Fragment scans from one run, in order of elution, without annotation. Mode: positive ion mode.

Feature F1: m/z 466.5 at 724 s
big peaks (over 30%): 466.4. mid-size peaks (10 to 30%): 466.2; 466.1; 463.6; 463.2; 373.1; 265.9; 227.9; 226.9; 133.0. small peaks (up to 10%): 466.6; 458.1; 450.3; 395.1; 383.1; 314.2; 303.0; 243.2; 228.2; 186.0; 171.0; 158.9; 141.0; 135.1; 134.9; 127.1; 126.3; 109.1.

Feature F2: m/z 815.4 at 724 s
big peaks (over 30%): 815.3. mid-size peaks (10 to 30%): 562.7; 540.4; 243.9; 226.9; 150.1; 103.3. small peaks (up to 10%): 815.5; 813.3; 812.6; 811.7; 811.2; 746.7; 745.7; 729.2; 683.2; 515.7; 466.2; 456.2; 429.1; 413.1; 362.8; 343.1; 251.1; 151.1; 136.1; 107.9; 78.3.

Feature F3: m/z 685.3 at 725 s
big peaks (over 30%): 685.4; 683.4. small peaks (up to 10%): 685.7; 685.4; 683.3; 682.6; 682.4; 639.0; 618.0; 614.4; 614.3; 597.3; 594.6; 547.9; 528.9; 522.6; 508.6; 469.9; 448.9; 444.2; 423.2; 371.2; 347.2; 298.1; 243.9; 231.1; 123.1; 106.9.

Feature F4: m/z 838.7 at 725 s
big peaks (over 30%): 771.5; 634.9; 430.9; 227.0. mid-size peaks (10 to 30%): 838.6; 702.9; 566.9; 498.9; 362.9; 342.9; 228.0; 206.1; 173.1; 159.0. small peaks (up to 10%): 838.8; 836.7; 835.6; 783.6; 770.8; 703.9; 639.4; 617.3; 554.3; 525.6; 447.9; 294.9; 266.0; 189.1.

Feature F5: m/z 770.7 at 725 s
big peaks (over 30%): 634.9; 498.9; 430.9; 362.9; 227.0; 159.0. mid-size peaks (10 to 30%): 768.5; 706.6; 703.9; 702.8; 691.8; 687.4; 635.9; 567.9; 566.9; 552.9; 507.3; 502.5; 466.1; 442.3; 420.3; 407.0; 363.9; 293.0; 281.9; 279.2; 243.1; 228.0.

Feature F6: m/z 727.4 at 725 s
big peaks (over 30%): 727.5. mid-size peaks (10 to 30%): 686.4; 685.4; 658.4. small peaks (up to 10%): 727.7; 725.5; 725.4; 724.6; 724.5; 724.4; 687.5; 684.6; 592.8; 561.3; 463.3; 453.2; 362.9; 332.2; 320.9; 305.2; 270.9; 266.0; 258.1; 227.0; 184.9; 168.1; 162.9; 159.0.

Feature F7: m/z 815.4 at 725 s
big peaks (over 30%): 815.5. mid-size peaks (10 to 30%): 478.5; 232.1; 227.0; 150.1. small peaks (up to 10%): 813.5; 811.6; 769.7; 746.4; 676.9; 557.4; 542.9; 540.9; 522.6; 505.0; 495.6; 485.4; 475.9; 474.4; 472.9; 402.0; 297.2; 281.9; 233.1; 231.2; 159.0; 151.1; 120.1.

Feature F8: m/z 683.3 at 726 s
big peaks (over 30%): 683.4. mid-size peaks (10 to 30%): 613.3. small peaks (up to 10%): 681.5; 680.6; 679.6; 663.5; 645.9; 639.6; 635.7; 601.3; 585.4; 520.6; 495.3; 489.6; 481.9; 437.2; 431.3; 419.2; 362.9; 345.0; 338.3; 321.2; 303.1; 270.1; 266.0; 228.0; 150.1; 44.9.

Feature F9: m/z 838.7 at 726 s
big peaks (over 30%): 226.9. mid-size peaks (10 to 30%): 838.8; 771.5; 770.9; 702.9; 634.9; 611.4; 566.9; 430.9; 362.9; 209.0; 158.6. small peaks (up to 10%): 774.5; 772.5; 703.9; 567.9; 513.9; 510.8; 498.9; 489.9; 421.3; 366.4; 364.9; 363.9; 324.1; 226.8; 160.0; 159.0.

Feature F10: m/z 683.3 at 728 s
big peaks (over 30%): 683.4. small peaks (up to 10%): 683.6; 683.4; 681.5; 681.3; 680.9; 680.4; 679.5; 653.9; 614.3; 613.3; 613.2; 599.2; 592.8; 557.3; 448.9; 431.2; 423.4; 408.4; 405.2; 396.3; 362.9; 305.0; 283.0; 242.9; 232.0; 204.1; 159.0.

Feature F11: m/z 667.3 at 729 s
big peaks (over 30%): 667.4; 227.0. mid-size peaks (10 to 30%): 667.5; 663.4; 409.2; 393.2; 363.9; 362.9; 296.2; 294.9; 159.0. small peaks (up to 10%): 665.5; 664.7; 664.4; 643.4; 625.5; 596.4; 593.3; 586.3; 541.3; 431.9; 430.9; 392.9; 359.9; 354.4; 354.1; 257.1.

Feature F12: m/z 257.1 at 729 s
big peaks (over 30%): 257.1. mid-size peaks (10 to 30%): 257.1; 121.0. small peaks (up to 10%): 257.3; 257.3; 255.1; 216.0; 213.1; 189.1; 188.1; 187.1; 182.0; 133.1; 93.7.

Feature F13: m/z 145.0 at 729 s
big peaks (over 30%): 134.0; 132.0; 124.0; 122.0; 106.0; 104.0. mid-size peaks (10 to 30%): 93.7. small peaks (up to 10%): 145.0; 143.0; 133.3; 132.1; 131.7; 130.4; 123.0; 114.0; 103.6; 74.0; 72.2; 60.6; 56.4.

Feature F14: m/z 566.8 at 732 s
big peaks (over 30%): 362.9; 227.0; 159.0. mid-size peaks (10 to 30%): 566.6; 564.6; 522.6; 499.3; 430.9; 364.0; 294.9. small peaks (up to 10%): 564.9; 564.5; 564.4; 563.3; 527.3; 499.2; 497.3; 481.3; 431.9; 430.9; 296.9; 293.0; 282.3; 268.3; 228.2; 227.3; 158.0; 133.1.

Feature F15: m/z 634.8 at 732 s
big peaks (over 30%): 430.9; 362.9; 227.0. mid-size peaks (10 to 30%): 569.3; 410.2; 294.9; 159.0. small peaks (up to 10%): 634.5; 632.3; 631.4; 621.7; 591.4; 567.4; 553.3; 501.3; 486.9; 375.2; 363.9; 346.8; 326.1; 301.0; 292.9; 266.0; 230.1; 124.4; 108.0; 76.0; 60.7.

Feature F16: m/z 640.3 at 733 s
big peaks (over 30%): 640.4. mid-size peaks (10 to 30%): 640.6; 640.2; 638.4; 637.4; 614.3; 613.2; 603.4; 594.6; 588.4; 569.3; 539.3; 506.2; 505.0; 447.9; 438.2; 401.9; 311.3; 310.3; 268.3; 259.1; 243.9; 227.0; 199.1; 186.1; 182.9; 162.0; 122.1.

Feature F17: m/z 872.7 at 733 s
big peaks (over 30%): 430.9; 227.0. mid-size peaks (10 to 30%): 872.8; 868.7; 741.9; 702.9; 667.1; 566.9; 498.9; 472.9; 469.9; 362.9; 266.0. small peaks (up to 10%): 872.5; 809.6; 805.0; 770.8; 709.2; 605.9; 564.9; 531.0; 454.5; 377.1; 305.0; 296.9; 267.2; 228.0; 191.1.

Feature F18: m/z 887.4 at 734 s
big peaks (over 30%): 887.6; 885.5. mid-size peaks (10 to 30%): 887.8; 885.7; 884.6; 751.9; 593.3; 592.3; 575.3; 467.5; 459.2; 430.9; 362.9; 244.0; 233.0; 228.3; 227.0. small peaks (up to 10%): 883.7; 828.6; 825.6; 825.5; 816.5; 693.0; 615.1; 431.9; 243.9; 242.9; 229.2.

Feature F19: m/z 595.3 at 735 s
big peaks (over 30%): 595.4. mid-size peaks (10 to 30%): 593.4; 592.6; 555.4; 525.3; 322.9. small peaks (up to 10%): 595.7; 593.5; 591.7; 580.5; 563.9; 555.9; 552.6; 539.6; 533.3; 526.3; 519.6; 508.2; 492.5; 456.8; 362.9; 345.2; 285.3; 254.3; 228.1; 187.9; 159.0; 102.1.

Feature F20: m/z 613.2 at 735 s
big peaks (over 30%): 613.3. mid-size peaks (10 to 30%): 362.9; 282.3; 122.1. small peaks (up to 10%): 613.5; 611.2; 588.2; 580.9; 569.5; 568.5; 566.9; 551.5; 545.5; 544.6; 521.6; 481.2; 341.0; 339.0; 336.9; 294.9; 268.3; 240.3; 226.9; 183.1; 160.0; 150.9; 130.0; 94.1.

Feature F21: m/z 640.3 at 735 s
big peaks (over 30%): 640.4; 637.4; 569.3; 553.3; 521.6; 227.0. mid-size peaks (10 to 30%): 639.9; 625.0; 606.4; 597.8; 497.6; 461.2; 437.9; 401.9; 363.9; 311.3; 305.0; 294.3; 287.1; 284.3; 258.1; 233.0; 230.0; 159.0; 150.1; 122.1; 122.0; 108.1.

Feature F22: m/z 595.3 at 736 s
big peaks (over 30%): 595.4. mid-size peaks (10 to 30%): 595.7; 526.3; 525.3; 227.0. small peaks (up to 10%): 593.5; 593.3; 553.5; 541.9; 527.3; 525.8; 509.3; 506.6; 495.4; 463.3; 460.9; 459.0; 457.3; 456.8; 393.9; 362.9; 353.1; 311.2; 294.9; 282.3; 266.0; 214.1; 159.0.

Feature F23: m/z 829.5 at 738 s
big peaks (over 30%): 829.6; 573.4; 227.0. mid-size peaks (10 to 30%): 575.4; 574.4; 551.4; 430.9; 362.9; 266.0. small peaks (up to 10%): 829.5; 827.6; 825.6; 763.6; 761.4; 673.9; 576.4; 573.5; 566.9; 423.1; 375.1; 353.8; 339.1; 297.1; 278.3; 175.0; 159.0; 146.0; 135.0.

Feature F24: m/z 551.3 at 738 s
big peaks (over 30%): 551.4; 481.3. mid-size peaks (10 to 30%): 551.6; 521.6; 227.0; 209.1; 130.0. small peaks (up to 10%): 551.3; 549.3; 548.6; 548.5; 507.3; 505.3; 485.8; 482.3; 473.3; 469.9; 465.5; 464.5; 447.3; 325.6; 309.1; 281.9; 227.1; 214.1; 199.1; 171.1; 122.1.

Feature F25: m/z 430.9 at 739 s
big peaks (over 30%): 227.0. mid-size peaks (10 to 30%): 429.3; 159.0. small peaks (up to 10%): 431.2; 429.3; 429.2; 428.3; 427.0; 415.3; 388.2; 374.3; 362.9; 311.3; 294.9; 265.2; 259.1; 252.9; 228.0; 227.2; 226.9; 184.9; 161.0; 157.0; 149.0; 129.6; 103.3; 91.0; 59.9.

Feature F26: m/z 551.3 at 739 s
big peaks (over 30%): 551.4. mid-size peaks (10 to 30%): 551.6; 551.3; 481.3. small peaks (up to 10%): 551.5; 551.2; 549.4; 548.5; 548.4; 503.3; 469.2; 467.2; 464.5; 453.2; 444.5; 435.2; 367.2; 339.4; 320.2; 282.9; 282.3; 270.2; 266.0; 243.9; 231.1; 230.9; 209.0; 122.1.

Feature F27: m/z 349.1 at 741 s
big peaks (over 30%): 349.2. mid-size peaks (10 to 30%): 349.2. small peaks (up to 10%): 347.3; 347.2; 347.2; 347.1; 346.2; 333.2; 332.1; 318.7; 281.1; 198.2; 173.1; 160.1; 130.0.

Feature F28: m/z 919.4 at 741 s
big peaks (over 30%): 919.5; 607.3; 503.2. mid-size peaks (10 to 30%): 917.6; 916.1; 591.3; 589.3; 566.9; 504.2; 462.9; 447.9; 362.9; 227.0; 201.0; 159.0; 130.0. small peaks (up to 10%): 915.1; 831.3; 641.3; 633.3; 593.3; 590.2; 549.4; 527.2; 466.5; 456.3; 388.9; 311.9.

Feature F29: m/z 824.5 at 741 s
big peaks (over 30%): 573.4; 279.2; 227.0. mid-size peaks (10 to 30%): 824.7; 574.4; 552.4; 551.4; 549.0; 520.4; 519.4; 487.4; 401.9; 327.3; 189.2; 162.1. small peaks (up to 10%): 819.5; 548.3; 514.9; 489.4; 442.3; 418.9; 352.9; 323.2; 295.2; 281.2; 271.0; 268.3; 216.9.

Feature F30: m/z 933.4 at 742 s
big peaks (over 30%): 933.6; 662.3; 661.3; 575.3. mid-size peaks (10 to 30%): 887.6; 663.3; 576.3; 548.3; 547.3; 516.2; 515.2; 473.2; 227.0. small peaks (up to 10%): 888.6; 886.6; 871.5; 828.5; 608.3; 594.3; 593.3; 566.9; 498.9; 488.3; 487.2; 474.2; 459.2; 430.9; 362.9.

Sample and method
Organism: Cyanobacteria
Acquired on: maXis
Preparation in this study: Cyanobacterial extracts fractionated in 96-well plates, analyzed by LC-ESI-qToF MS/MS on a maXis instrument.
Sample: method: LC-ESI-qToF MS/MS, maXis
Study: Cyanobacteria
Repository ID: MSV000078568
